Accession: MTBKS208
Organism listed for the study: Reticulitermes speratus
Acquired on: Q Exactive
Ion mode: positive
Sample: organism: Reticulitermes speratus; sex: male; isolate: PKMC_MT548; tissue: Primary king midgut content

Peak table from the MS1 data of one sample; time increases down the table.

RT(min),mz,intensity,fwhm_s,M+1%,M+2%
46.43,423.7767,2.1e4,23,-,-
46.46,788.4475,4.0e4,14,59,-
46.46,304.1993,2.2e4,14,-,-
46.48,237.1485,2.3e4,103,-,-
46.51,740.4639,2.6e4,19,-,-
46.54,860.7708,3.6e4,22,-,-
46.54,554.8697,2.4e4,32,-,-
46.59,304.2664,6.6e4,42,-,-
46.63,834.7557,7.3e4,27,-,-
46.63,835.7588,6.7e4,20,-,-
46.63,241.1798,2.3e4,77,-,-
46.63,335.2214,2.2e4,67,-,-
46.66,287.0738,4.5e4,501,-,-
46.66,855.6844,3.7e4,25,56,-
46.76,281.2474,2.7e4,17,-,-
46.76,593.5985,2.6e4,100,-,-
46.84,387.1360,2.1e4,96,-,-
46.91,817.6692,6.9e4,7,47,-
46.91,533.3409,3.2e4,41,-,-
46.91,457.2718,2.6e4,30,-,-
46.91,379.2488,2.4e4,108,-,-
46.91,827.7103,2.1e4,15,-,-
46.93,843.6842,7.0e4,15,47,-
46.93,226.0121,2.1e4,158,-,-
46.96,850.7778,4.7e4,19,-,-
46.96,241.1416,2.4e4,18,-,-
46.96,239.1276,2.4e4,51,-,-
46.96,401.2618,2.3e4,40,-,-
46.96,249.1545,2.2e4,83,-,-
46.99,853.7265,3.2e4,15,54,-
47.01,490.3176,2.2e4,62,-,-
47.04,304.1920,3.1e4,89,-,-
47.04,304.3081,2.4e4,41,-,-
47.07,870.7036,5.5e4,19,-,-
47.07,332.9158,2.2e4,22,-,-
47.09,764.7859,2.3e4,9,-,-
47.09,287.2376,2.2e4,12,-,-
47.12,304.2664,6.6e4,57,-,-
47.12,696.6869,4.8e4,10,-,-
47.12,659.2715,3.0e4,122,-,-
